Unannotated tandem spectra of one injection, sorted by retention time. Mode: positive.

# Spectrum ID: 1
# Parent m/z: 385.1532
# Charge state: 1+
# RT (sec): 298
> 73.041 245
> 148.998 242
> 166.977 237
> 221.009 170
> 223.007 365
> 224.974 605
> 225.949 258
> 227.106 1000
> 229.039 186
> 239.003 291
> 240.006 185
> 241.069 444
> 298.939 168
> 301.008 271

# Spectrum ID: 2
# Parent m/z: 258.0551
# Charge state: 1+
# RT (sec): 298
> 54.951 99
> 56.939 180
> 57.907 534
> 81.022 135
> 84.033 96
> 100.927 99
> 107.061 91
> 123.098 394
> 158.078 90
> 184.173 128
> 202.085 225
> 212.121 275
> 229.971 1000
> 240.116 89

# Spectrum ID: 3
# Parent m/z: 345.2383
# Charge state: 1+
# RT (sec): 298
> 102.101 141
> 203.996 280
> 222.104 1000

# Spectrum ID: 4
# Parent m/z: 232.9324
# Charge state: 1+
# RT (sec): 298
> 54.989 631
> 56.915 772
> 58.928 364
> 84.976 406
> 105.047 378
> 109.062 371
> 131.022 361
> 159.034 800
> 177.032 354
> 187.164 393
> 194.786 383
> 205.112 1000
> 206.975 509
> 215.072 574

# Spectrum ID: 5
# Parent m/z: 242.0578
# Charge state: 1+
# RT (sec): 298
> 57.060 85
> 57.932 152
> 81.019 192
> 85.972 517
> 114.156 266
> 123.071 130
> 126.113 594
> 157.920 928
> 160.029 385
> 163.995 270
> 175.902 386
> 214.194 105
> 216.037 1000
> 233.998 140

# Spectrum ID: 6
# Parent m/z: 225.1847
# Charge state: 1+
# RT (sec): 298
> 54.927 1000
> 57.016 48
> 68.998 48
> 78.944 113
> 81.043 334
> 95.062 56
> 105.072 662
> 147.065 102
> 196.987 145

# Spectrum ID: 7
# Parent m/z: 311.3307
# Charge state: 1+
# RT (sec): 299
> 57.029 79
> 69.003 49
> 71.076 45
> 72.964 198
> 83.064 45
> 91.011 149
> 221.084 777
> 225.035 282
> 226.931 58
> 239.103 1000

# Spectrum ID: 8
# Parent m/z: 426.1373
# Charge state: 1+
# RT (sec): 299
> 57.045 105
> 71.105 132
> 121.127 105
> 139.104 313
> 185.181 262
> 203.172 1000

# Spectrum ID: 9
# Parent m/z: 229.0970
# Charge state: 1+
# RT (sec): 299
> 54.949 137
> 56.928 60
> 72.978 74
> 83.021 59
> 87.958 55
> 94.975 60
> 100.123 1000
> 107.959 203
> 114.069 182
> 115.068 121
> 142.083 53
> 150.945 83
> 201.054 52
> 211.119 68

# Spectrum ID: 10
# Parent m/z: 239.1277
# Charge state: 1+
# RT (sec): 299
> 57.013 199
> 58.965 123
> 70.992 100
> 73.107 410
> 89.069 417
> 90.996 781
> 95.054 98
> 97.136 113
> 105.003 264
> 109.056 165
> 122.961 169
> 133.100 154
> 170.852 99
> 221.098 1000

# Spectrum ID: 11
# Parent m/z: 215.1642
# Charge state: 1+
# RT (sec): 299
> 54.916 407
> 56.954 263
> 69.012 301
> 70.973 262
> 72.965 233
> 81.056 270
> 84.990 590
> 99.119 434
> 100.131 1000
> 128.045 761
> 158.871 906
> 180.018 381
> 187.029 252
> 197.038 225

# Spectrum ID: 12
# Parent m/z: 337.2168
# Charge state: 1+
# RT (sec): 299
> 58.913 334
> 61.890 170
> 84.990 212
> 87.062 1000
> 102.014 526
> 123.105 588
> 142.043 218
> 193.052 303
> 196.012 646
> 209.038 180
> 214.165 202
> 281.091 201
> 287.072 331
> 319.123 173

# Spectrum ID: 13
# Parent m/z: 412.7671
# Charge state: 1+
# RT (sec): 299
> 57.966 417
> 90.886 215
> 123.145 834
> 202.125 1000
> 233.006 197
> 249.866 203
> 293.001 227
> 302.145 168
> 312.931 283
> 325.332 231
> 335.923 309
> 344.706 182
> 362.686 248
> 372.840 186

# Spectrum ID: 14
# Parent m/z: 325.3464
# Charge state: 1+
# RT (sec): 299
> 54.937 203
> 57.002 1000
> 69.056 530
> 71.006 431
> 83.016 547
> 85.058 573
> 109.132 621
> 115.010 159
> 143.133 352
> 164.986 309
> 247.119 197
> 265.079 169
> 282.917 221
> 307.303 432

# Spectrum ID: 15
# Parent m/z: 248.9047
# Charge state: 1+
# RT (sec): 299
> 56.917 491
> 58.972 292
> 86.055 327
> 117.977 779
> 133.013 149
> 149.083 147
> 160.941 1000
> 175.099 206
> 193.008 868
> 203.946 180
> 213.143 175
> 221.083 292
> 225.962 216
> 238.942 149

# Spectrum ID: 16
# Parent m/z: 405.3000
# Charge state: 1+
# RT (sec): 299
> 56.925 377
> 71.073 379
> 148.977 1000
> 166.966 217
> 222.114 216
> 226.051 206
> 228.092 221
> 228.984 105
> 234.200 107
> 240.005 160
> 240.952 192
> 277.315 110
> 297.957 280
> 299.841 102

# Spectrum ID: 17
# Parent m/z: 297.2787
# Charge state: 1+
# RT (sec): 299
> 56.967 229
> 69.005 226
> 71.075 159
> 72.961 354
> 81.004 216
> 82.964 133
> 91.001 306
> 93.108 92
> 97.126 124
> 225.048 419
> 225.993 210
> 226.947 1000
> 228.944 249
> 283.158 136

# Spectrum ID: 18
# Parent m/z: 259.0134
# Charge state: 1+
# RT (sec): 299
> 56.960 392
> 98.989 248
> 101.009 555
> 110.996 385
> 129.048 775
> 158.835 1000
> 166.963 478
> 175.064 267
> 185.219 294
> 213.186 557
> 214.752 344
> 215.117 732
> 231.071 395
> 241.102 315

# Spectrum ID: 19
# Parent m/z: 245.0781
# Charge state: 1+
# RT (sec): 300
> 54.983 82
> 84.023 80
> 84.888 43
> 99.067 65
> 144.972 93
> 162.913 42
> 203.958 1000
> 217.043 48
> 222.154 729
> 227.090 46

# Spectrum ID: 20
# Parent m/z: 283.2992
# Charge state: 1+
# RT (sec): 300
> 54.947 103
> 88.054 351
> 142.010 1000

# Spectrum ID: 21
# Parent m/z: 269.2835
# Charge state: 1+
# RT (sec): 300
> 54.953 313
> 57.028 122
> 71.090 47
> 81.028 50
> 83.043 76
> 97.025 42
> 99.073 1000
> 109.130 42

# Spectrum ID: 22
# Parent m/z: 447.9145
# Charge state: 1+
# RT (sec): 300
> 91.063 193
> 99.038 1000
> 148.950 141
> 208.876 469
> 210.922 272
> 321.024 226
> 327.948 147
> 344.279 119
> 359.838 149
> 360.889 154
> 361.961 740
> 362.344 121
> 430.058 122
> 430.807 126

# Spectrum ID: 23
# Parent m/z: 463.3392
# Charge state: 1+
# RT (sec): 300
> 73.015 188
> 91.058 139
> 91.975 57
> 149.072 86
> 150.024 61
> 167.025 74
> 225.896 40
> 326.048 51
> 341.011 83
> 341.999 201
> 359.015 329
> 359.994 1000
> 430.117 397
> 446.028 48

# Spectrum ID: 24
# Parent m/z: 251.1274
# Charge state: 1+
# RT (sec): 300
> 56.908 115
> 58.910 1000
> 81.073 45
> 95.027 108
> 99.021 265
> 120.135 48
> 149.031 248
> 152.982 55
> 163.044 46
> 177.123 42
> 223.088 63
> 233.079 126

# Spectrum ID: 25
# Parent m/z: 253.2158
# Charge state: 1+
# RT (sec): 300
> 56.934 507
> 68.981 265
> 81.101 347
> 85.021 288
> 95.032 312
> 97.105 234
> 98.927 715
> 107.020 202
> 109.095 261
> 113.112 192
> 123.089 337
> 140.970 649
> 179.229 310
> 197.071 1000

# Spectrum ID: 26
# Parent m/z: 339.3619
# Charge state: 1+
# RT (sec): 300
> 56.929 1000
> 68.927 677
> 81.037 267
> 83.098 788
> 85.011 644
> 90.930 312
> 97.133 659
> 101.104 216
> 101.989 233
> 173.137 200
> 203.183 192
> 243.225 236
> 271.006 346
> 321.266 336

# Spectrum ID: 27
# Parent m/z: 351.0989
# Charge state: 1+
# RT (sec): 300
> 56.910 444
> 70.965 274
> 80.945 591
> 90.942 549
> 97.113 210
> 98.964 1000
> 100.117 271
> 111.042 253
> 123.115 276
> 142.024 271
> 191.207 196
> 199.115 252
> 233.048 205
> 292.784 208

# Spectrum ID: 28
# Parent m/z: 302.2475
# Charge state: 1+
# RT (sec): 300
> 54.985 74
> 57.011 58
> 57.983 117
> 61.922 78
> 81.008 92
> 84.918 61
> 92.983 58
> 99.093 563
> 102.049 1000
> 123.009 441
> 128.066 69
> 145.072 64
> 162.079 134
> 202.076 337

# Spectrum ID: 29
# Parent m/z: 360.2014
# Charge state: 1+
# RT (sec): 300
> 80.998 119
> 90.963 129
> 99.026 309
> 100.085 176
> 101.098 200
> 102.072 539
> 104.996 203
> 115.106 261
> 163.007 1000
> 163.883 150
> 176.188 152
> 216.128 188
> 260.130 225
> 341.990 141

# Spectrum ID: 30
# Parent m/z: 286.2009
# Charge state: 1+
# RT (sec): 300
> 56.939 1000
> 71.083 457
> 83.119 388
> 85.024 750
> 85.959 757
> 94.956 283
> 122.936 373
> 143.122 267
> 145.002 644
> 152.952 305
> 161.912 398
> 202.058 323
> 221.999 263
> 243.858 292

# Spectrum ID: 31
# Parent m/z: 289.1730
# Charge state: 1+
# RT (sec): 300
> 56.956 48
> 90.975 1000
> 98.929 106
> 148.059 52
> 149.066 45
> 159.135 40
> 220.881 191

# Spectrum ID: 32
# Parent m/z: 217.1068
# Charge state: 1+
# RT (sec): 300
> 76.988 205
> 94.996 1000
> 105.011 165
> 141.010 364
> 161.107 50
> 201.007 45
> 203.138 49

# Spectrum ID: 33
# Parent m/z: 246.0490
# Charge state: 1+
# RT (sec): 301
> 54.919 156
> 69.019 607
> 73.022 156
> 84.052 138
> 97.069 150
> 99.070 242
> 115.029 1000
> 161.943 284
> 164.022 611
> 202.122 220
> 204.071 385
> 204.994 520
> 218.086 130
> 223.052 303

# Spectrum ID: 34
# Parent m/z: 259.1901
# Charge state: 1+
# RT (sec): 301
> 85.994 186
> 99.079 132
> 101.051 212
> 111.036 169
> 129.003 311
> 156.957 228
> 158.922 784
> 167.018 407
> 169.028 198
> 182.923 138
> 184.871 177
> 212.978 510
> 215.001 1000
> 231.010 279

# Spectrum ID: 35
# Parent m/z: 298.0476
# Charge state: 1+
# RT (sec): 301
> 54.960 491
> 80.996 266
> 84.009 196
> 88.065 196
> 91.064 227
> 99.073 336
> 164.079 796
> 226.079 496
> 227.177 348
> 228.076 1000
> 229.948 319
> 279.912 593
> 282.060 328
> 283.941 201

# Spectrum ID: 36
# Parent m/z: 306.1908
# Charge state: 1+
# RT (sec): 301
> 73.105 83
> 98.984 1000
> 113.005 68
> 143.079 62
> 145.050 55
> 164.013 689
> 165.088 761
> 182.888 460
> 200.801 57
> 227.055 40

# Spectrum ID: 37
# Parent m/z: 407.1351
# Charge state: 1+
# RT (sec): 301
> 80.929 760
> 99.120 721
> 146.130 555
> 203.029 694
> 225.990 571
> 266.116 992
> 270.849 1000
> 285.058 490
> 289.024 659
> 334.784 634
> 335.175 745
> 338.984 608
> 347.129 495
> 356.995 729

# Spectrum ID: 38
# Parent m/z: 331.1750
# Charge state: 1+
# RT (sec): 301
> 54.979 80
> 56.949 52
> 73.033 76
> 91.052 58
> 98.954 1000
> 108.078 92
> 117.079 60
> 148.901 49
> 161.050 58
> 176.967 42
> 214.912 73
> 259.037 48
> 271.108 58
> 313.236 106

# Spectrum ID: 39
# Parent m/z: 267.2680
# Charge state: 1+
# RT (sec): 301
> 56.902 172
> 80.995 65
> 83.011 81
> 84.912 1000
> 97.123 78
> 99.004 160
> 102.857 82
> 123.094 113
> 125.019 56
> 171.090 54
> 225.068 88
> 226.020 376
> 244.029 879
> 249.044 109

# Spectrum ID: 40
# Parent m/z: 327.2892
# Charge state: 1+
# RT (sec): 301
> 56.940 106
> 67.053 87
> 85.000 57
> 95.031 96
> 98.983 1000
> 153.086 157
> 164.033 115
> 171.110 53
> 174.995 125
> 215.045 63
> 228.036 50
> 229.208 82
> 232.998 240
> 251.176 65

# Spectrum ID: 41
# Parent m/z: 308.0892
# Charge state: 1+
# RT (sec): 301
> 56.930 382
> 59.055 403
> 90.995 104
> 101.085 1000
> 129.163 118
> 157.008 116
> 164.043 163
> 166.931 164
> 184.942 920
> 202.826 153
> 203.194 167
> 244.000 222
> 249.111 182
> 291.042 207

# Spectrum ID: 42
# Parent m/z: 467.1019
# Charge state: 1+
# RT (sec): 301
> 247.157 339
> 262.898 617
> 309.858 315
> 325.792 379
> 326.172 549
> 348.364 691
> 361.776 315
> 366.975 347
> 375.008 582
> 385.253 1000
> 416.930 357
> 425.091 375
> 434.093 368
> 435.013 336

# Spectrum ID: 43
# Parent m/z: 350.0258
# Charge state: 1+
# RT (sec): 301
> 99.105 332
> 123.079 354
> 143.083 500
> 147.029 326
> 148.103 199
> 158.982 163
> 164.034 764
> 202.102 308
> 209.191 161
> 216.211 156
> 227.026 360
> 241.963 1000
> 250.207 194
> 259.984 151

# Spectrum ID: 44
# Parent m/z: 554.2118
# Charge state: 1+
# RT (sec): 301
> 221.051 495
> 222.998 850
> 227.073 441
> 238.993 442
> 241.147 751
> 241.916 521
> 284.958 339
> 297.094 853
> 298.960 378
> 355.007 1000
> 356.876 418
> 371.060 295
> 371.935 372
> 413.443 294

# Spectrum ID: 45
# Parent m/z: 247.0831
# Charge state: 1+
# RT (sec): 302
> 56.921 183
> 84.903 109
> 88.933 184
> 100.012 110
> 101.045 216
> 106.045 275
> 107.000 141
> 176.076 115
> 204.035 562
> 219.878 149
> 221.992 848
> 224.143 264
> 225.079 1000
> 230.081 423

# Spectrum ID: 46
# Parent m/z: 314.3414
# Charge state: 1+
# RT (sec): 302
> 54.943 648
> 56.924 59
> 80.949 369
> 91.047 1000
> 91.980 521
> 99.016 93
> 148.943 377
> 149.986 345
> 225.040 756
> 226.007 45

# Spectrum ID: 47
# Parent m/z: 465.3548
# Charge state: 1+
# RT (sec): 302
> 123.122 181
> 149.023 228
> 167.164 368
> 226.244 158
> 335.380 398
> 344.037 675
> 357.685 165
> 359.773 303
> 360.078 184
> 360.893 629
> 361.210 388
> 361.861 1000
> 362.242 486
> 432.117 945

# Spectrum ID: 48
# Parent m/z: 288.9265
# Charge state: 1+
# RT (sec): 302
> 58.032 670
> 81.041 726
> 84.082 367
> 90.995 1000
> 98.961 586
> 102.071 676
> 123.077 574
> 143.007 633
> 144.840 390
> 150.987 299
> 163.921 267
> 168.173 393
> 192.984 427
> 202.205 894

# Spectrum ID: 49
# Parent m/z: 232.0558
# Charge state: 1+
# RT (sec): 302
> 85.987 101
> 90.990 116
> 147.930 153
> 149.939 192
> 176.073 183
> 186.021 101
> 191.100 92
> 193.932 202
> 202.123 146
> 204.035 1000
> 206.060 260
> 208.952 225
> 222.227 98
> 229.920 158

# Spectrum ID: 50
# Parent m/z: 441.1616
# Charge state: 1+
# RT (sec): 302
> 99.073 1000
> 102.037 172
> 140.051 52
> 184.034 54
> 352.021 427

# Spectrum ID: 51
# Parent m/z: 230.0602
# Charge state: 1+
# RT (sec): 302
> 54.983 172
> 68.906 162
> 88.947 382
> 100.069 466
> 100.947 264
> 147.932 226
> 173.859 137
> 175.922 165
> 184.147 198
> 186.045 274
> 195.191 146
> 202.097 1000
> 212.041 685
> 220.070 132

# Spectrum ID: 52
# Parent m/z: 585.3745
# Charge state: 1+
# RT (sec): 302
> 101.981 266
> 123.073 36
> 166.216 34
> 202.195 239
> 257.102 37
> 284.095 286
> 309.165 34
> 385.138 43
> 385.467 79
> 467.298 64
> 485.020 41
> 485.408 92
> 538.348 33
> 585.373 1000

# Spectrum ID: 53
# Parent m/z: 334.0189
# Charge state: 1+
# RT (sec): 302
> 163.919 175
> 192.919 180
> 210.894 1000
> 228.901 124
> 262.016 44

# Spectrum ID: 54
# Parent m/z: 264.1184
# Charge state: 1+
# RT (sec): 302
> 56.957 66
> 84.005 52
> 100.989 167
> 102.049 99
> 123.148 89
> 144.017 71
> 202.018 59
> 204.002 651
> 205.852 60
> 206.195 68
> 218.092 72
> 222.016 1000
> 229.071 57
> 240.888 88

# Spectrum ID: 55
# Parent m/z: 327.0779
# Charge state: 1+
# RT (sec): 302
> 57.047 76
> 73.092 40
> 81.049 74
> 91.113 51
> 99.022 299
> 122.983 80
> 143.029 122
> 202.004 94
> 216.087 78
> 221.040 608
> 225.030 263
> 226.896 45
> 239.043 1000
> 310.076 63

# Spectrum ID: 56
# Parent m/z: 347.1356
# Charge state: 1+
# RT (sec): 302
> 99.031 974
> 113.048 1000
> 125.004 205
> 142.064 676
> 161.186 361
> 168.994 525
> 184.113 788
> 206.060 218
> 206.943 719
> 224.136 349
> 225.131 424
> 245.996 249
> 258.995 264
> 262.059 230

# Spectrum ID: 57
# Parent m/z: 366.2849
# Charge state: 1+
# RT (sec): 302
> 56.927 1000
> 59.010 527
> 70.893 173
> 88.064 267
> 97.027 209
> 100.938 953
> 102.079 284
> 157.102 460
> 216.257 173
> 259.851 238
> 273.271 189
> 300.195 182
> 320.311 191
> 348.096 333

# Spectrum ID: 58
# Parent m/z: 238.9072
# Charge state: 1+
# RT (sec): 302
> 56.976 260
> 73.002 556
> 81.080 92
> 89.072 503
> 91.042 997
> 95.055 120
> 105.028 401
> 109.072 112
> 119.156 114
> 123.008 139
> 133.096 178
> 137.101 98
> 163.072 135
> 221.127 1000

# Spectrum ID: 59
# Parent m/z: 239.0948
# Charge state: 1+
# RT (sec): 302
> 86.046 595
> 88.963 475
> 91.017 574
> 98.940 545
> 103.070 310
> 116.891 390
> 124.946 292
> 126.062 292
> 134.913 470
> 155.936 445
> 158.069 379
> 183.781 286
> 216.934 262
> 221.946 1000

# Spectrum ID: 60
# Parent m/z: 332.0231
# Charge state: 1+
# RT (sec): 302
> 91.001 78
> 92.012 74
> 99.101 404
> 120.975 63
> 144.976 64
> 148.942 585
> 163.866 73
> 173.005 55
> 191.150 155
> 208.939 1000
> 226.936 80
> 243.030 59
> 274.077 55
> 314.321 57

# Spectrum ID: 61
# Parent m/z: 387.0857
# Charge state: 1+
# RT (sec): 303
> 72.953 177
> 91.027 246
> 148.921 153
> 166.929 285
> 221.054 216
> 222.995 152
> 225.033 559
> 226.009 229
> 227.031 1000
> 239.166 239
> 240.051 172
> 241.050 388
> 296.951 207
> 301.012 231

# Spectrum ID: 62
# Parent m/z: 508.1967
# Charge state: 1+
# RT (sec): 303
> 163.072 205
> 175.995 177
> 201.003 164
> 202.116 182
> 220.823 174
> 225.994 330
> 244.067 1000
> 263.784 592
> 285.074 193
> 333.180 166
> 335.742 288
> 347.407 139
> 367.115 742
> 473.166 333

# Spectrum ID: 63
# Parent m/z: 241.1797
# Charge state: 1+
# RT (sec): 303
> 54.919 681
> 57.035 1000
> 68.984 885
> 71.010 322
> 80.940 375
> 83.003 578
> 85.026 405
> 90.966 525
> 96.994 851
> 104.982 667
> 111.112 397
> 196.925 407
> 198.983 311
> 223.110 473

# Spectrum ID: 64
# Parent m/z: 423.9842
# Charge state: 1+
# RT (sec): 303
> 59.077 56
> 99.051 1000
> 102.057 141
> 115.002 66
> 279.106 62
> 282.798 111
> 299.969 81
> 300.732 70
> 301.251 73
> 307.267 55
> 342.819 70
> 352.085 113
> 397.769 58
> 419.988 43

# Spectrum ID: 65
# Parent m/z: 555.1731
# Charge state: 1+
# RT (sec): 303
> 90.861 294
> 167.173 226
> 223.042 384
> 240.838 355
> 241.289 461
> 284.818 225
> 297.983 336
> 298.284 275
> 355.215 237
> 356.050 1000
> 370.977 232
> 372.109 342
> 375.661 312
> 459.469 295

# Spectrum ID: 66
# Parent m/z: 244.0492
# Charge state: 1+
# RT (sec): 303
> 56.906 75
> 72.937 233
> 81.023 66
> 83.099 979
> 84.917 1000
> 102.139 264
> 103.016 232
> 111.929 70
> 123.133 92
> 144.154 135
> 159.950 187
> 163.999 457
> 215.994 77
> 226.035 302

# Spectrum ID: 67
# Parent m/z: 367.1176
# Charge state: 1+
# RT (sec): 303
> 84.931 159
> 226.031 568
> 243.980 1000
> 261.910 66

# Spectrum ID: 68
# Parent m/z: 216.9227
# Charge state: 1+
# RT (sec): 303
> 44.933 329
> 55.000 266
> 83.022 334
> 84.993 47
> 87.031 61
> 89.043 115
> 100.989 202
> 111.000 819
> 113.011 44
> 127.033 133
> 129.120 173
> 154.959 1000
> 173.030 469
> 199.047 49

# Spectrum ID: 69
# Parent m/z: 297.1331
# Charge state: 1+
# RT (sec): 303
> 54.993 426
> 57.003 230
> 71.069 164
> 72.990 220
> 81.067 272
> 83.103 120
> 91.068 321
> 92.933 97
> 225.070 437
> 227.136 1000
> 228.893 229
> 279.186 94
> 281.263 104
> 283.029 174

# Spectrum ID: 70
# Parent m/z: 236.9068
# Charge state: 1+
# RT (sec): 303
> 57.007 501
> 58.944 926
> 90.986 1000
> 95.107 319
> 97.057 328
> 107.026 338
> 121.109 365
> 133.034 380
> 149.009 368
> 161.118 375
> 194.966 322
> 201.069 352
> 209.079 320
> 218.968 462

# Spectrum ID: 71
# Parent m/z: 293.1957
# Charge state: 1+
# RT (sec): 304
> 72.960 210
> 80.981 41
> 91.002 274
> 102.086 63
> 123.105 74
> 158.969 41
> 202.113 67
> 225.054 1000
> 227.035 162

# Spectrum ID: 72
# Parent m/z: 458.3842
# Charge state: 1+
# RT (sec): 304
> 73.942 135
> 81.100 150
> 84.993 168
> 88.027 237
> 102.004 237
> 126.979 1000
> 153.062 239
> 163.082 152
> 181.090 453
> 199.058 282
> 202.964 832
> 297.808 222
> 400.999 134
> 408.208 189

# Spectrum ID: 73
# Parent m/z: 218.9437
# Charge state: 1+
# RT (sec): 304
> 77.056 177
> 94.995 1000
> 101.133 46
> 104.986 163
> 141.047 284
> 159.014 47
> 161.052 51
> 201.119 42
> 202.049 65
> 203.133 48

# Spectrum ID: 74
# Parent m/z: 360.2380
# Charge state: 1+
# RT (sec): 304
> 99.025 1000
> 99.952 365
> 101.102 208
> 102.060 319
> 104.859 58
> 115.078 268
> 123.108 96
> 142.075 267
> 159.104 78
> 163.105 555
> 216.063 177
> 259.819 64
> 260.123 80
> 271.158 81

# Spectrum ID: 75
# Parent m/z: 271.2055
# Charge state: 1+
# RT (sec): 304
> 69.018 175
> 80.974 192
> 88.109 481
> 99.009 324
> 102.094 292
> 104.980 357
> 117.033 175
> 123.057 191
> 130.092 502
> 135.022 179
> 142.010 1000
> 145.096 234
> 229.085 275
> 242.928 201

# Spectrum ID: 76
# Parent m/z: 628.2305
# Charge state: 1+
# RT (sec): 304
> 220.965 377
> 223.036 744
> 224.009 287
> 224.985 364
> 225.973 338
> 227.136 560
> 239.087 555
> 240.053 485
> 241.117 1000
> 297.090 617
> 298.997 396
> 355.071 464
> 371.264 264
> 628.227 372

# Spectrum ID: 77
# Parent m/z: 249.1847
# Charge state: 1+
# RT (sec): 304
> 57.991 401
> 81.026 537
> 84.067 585
> 99.059 764
> 101.023 667
> 101.996 319
> 114.985 323
> 123.123 319
> 145.007 818
> 202.067 818
> 203.871 404
> 224.852 338
> 226.762 1000
> 232.112 756

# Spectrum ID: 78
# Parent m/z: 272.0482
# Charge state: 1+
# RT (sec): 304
> 56.990 123
> 57.949 236
> 68.952 78
> 81.015 150
> 84.034 94
> 84.997 99
> 101.992 127
> 123.057 178
> 149.087 67
> 163.995 1000
> 202.109 158
> 229.977 124
> 254.290 85
> 260.053 66

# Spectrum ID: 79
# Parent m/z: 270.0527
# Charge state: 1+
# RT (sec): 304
> 54.931 431
> 55.896 172
> 56.995 258
> 57.983 90
> 70.960 251
> 83.021 146
> 85.042 106
> 88.968 92
> 94.934 158
> 98.967 1000
> 99.897 429
> 158.154 429
> 164.045 623
> 228.163 108

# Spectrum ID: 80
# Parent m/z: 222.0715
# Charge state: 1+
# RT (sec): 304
> 73.084 160
> 75.021 48
> 91.101 144
> 93.026 78
> 100.066 54
> 148.932 1000
> 177.069 70
> 178.953 48
> 205.010 188
> 208.977 69

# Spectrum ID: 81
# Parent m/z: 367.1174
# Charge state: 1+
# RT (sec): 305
> 56.928 63
> 58.915 107
> 84.939 181
> 101.043 1000
> 142.011 58
> 225.987 367
> 226.914 122
> 227.271 121
> 229.202 61
> 243.936 665
> 245.062 599
> 272.203 60
> 300.047 42
> 339.934 45

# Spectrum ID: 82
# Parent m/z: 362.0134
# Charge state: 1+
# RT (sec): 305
> 90.921 1000
> 102.068 142
> 123.081 43
> 164.060 294
> 220.870 259
> 222.148 65
> 231.915 48
> 239.115 85
> 290.245 64
> 292.959 65
> 304.153 48
> 313.067 55
> 316.722 60
> 344.025 196

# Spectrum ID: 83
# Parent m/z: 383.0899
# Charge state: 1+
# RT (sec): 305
> 126.010 263
> 184.990 114
> 203.115 65
> 214.004 94
> 216.085 486
> 233.772 63
> 241.954 1000
> 249.219 68
> 259.880 83
> 260.202 103
> 269.144 69
> 322.974 68
> 326.944 125
> 337.295 69

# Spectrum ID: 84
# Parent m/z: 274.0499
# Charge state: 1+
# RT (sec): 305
> 56.998 140
> 83.009 125
> 85.085 127
> 87.887 91
> 102.031 102
> 120.907 101
> 141.098 113
> 163.923 382
> 192.127 100
> 201.941 1000
> 204.216 105
> 219.815 201
> 220.138 336
> 256.071 144

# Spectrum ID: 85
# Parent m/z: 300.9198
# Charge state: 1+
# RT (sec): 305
> 56.953 359
> 85.044 328
> 102.099 724
> 123.094 611
> 143.035 847
> 158.991 374
> 170.935 367
> 202.047 493
> 214.929 316
> 216.044 1000
> 216.992 390
> 232.748 358
> 242.093 570
> 283.038 397

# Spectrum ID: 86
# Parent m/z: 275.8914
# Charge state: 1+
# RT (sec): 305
> 91.009 124
> 99.084 386
> 100.027 86
> 102.028 194
> 123.065 95
> 129.016 109
> 144.177 81
> 170.997 188
> 202.009 182
> 203.996 1000
> 221.899 726
> 222.272 596
> 252.743 88
> 258.157 309

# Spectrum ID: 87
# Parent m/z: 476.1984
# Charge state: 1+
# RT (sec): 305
> 221.163 715
> 222.025 579
> 223.042 722
> 224.160 645
> 225.081 566
> 226.051 847
> 226.992 686
> 227.942 654
> 239.106 698
> 239.994 907
> 297.276 890
> 298.015 638
> 334.792 1000
> 372.268 729

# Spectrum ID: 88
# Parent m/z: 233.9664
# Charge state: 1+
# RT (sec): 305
> 44.956 143
> 57.077 68
> 83.042 101
> 84.937 265
> 101.113 98
> 102.130 77
> 111.003 377
> 129.075 101
> 154.957 626
> 172.967 776
> 199.071 181
> 210.759 109
> 211.098 70
> 217.101 1000

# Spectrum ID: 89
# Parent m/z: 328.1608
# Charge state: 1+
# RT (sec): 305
> 72.982 68
> 81.099 62
> 91.055 83
> 98.971 208
> 123.094 194
> 142.998 163
> 145.080 68
> 202.174 145
> 221.071 830
> 225.038 289
> 233.142 81
> 234.012 68
> 238.986 1000
> 243.145 79

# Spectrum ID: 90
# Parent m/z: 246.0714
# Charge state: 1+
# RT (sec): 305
> 69.028 330
> 82.972 148
> 99.045 242
> 101.011 235
> 102.137 300
> 110.955 129
> 115.093 1000
> 145.037 186
> 161.879 126
> 164.011 556
> 189.149 169
> 204.074 379
> 204.932 263
> 223.098 302

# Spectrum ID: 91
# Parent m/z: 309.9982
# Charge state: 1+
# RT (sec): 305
> 58.972 543
> 60.015 87
> 66.913 91
> 81.047 147
> 99.065 91
> 101.076 1000
> 102.116 125
> 143.054 111
> 149.017 72
> 159.113 86
> 164.018 204
> 202.094 70
> 203.892 72
> 264.971 114

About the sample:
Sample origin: Homo sapiens
MS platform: Orbitrap Eclipse
Material: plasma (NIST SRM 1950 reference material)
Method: MS/MS in quadrupole linear ion trap
Data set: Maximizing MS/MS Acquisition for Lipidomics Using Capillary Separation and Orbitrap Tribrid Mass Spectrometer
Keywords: lipidomics, nanoLC, tribrid instrument
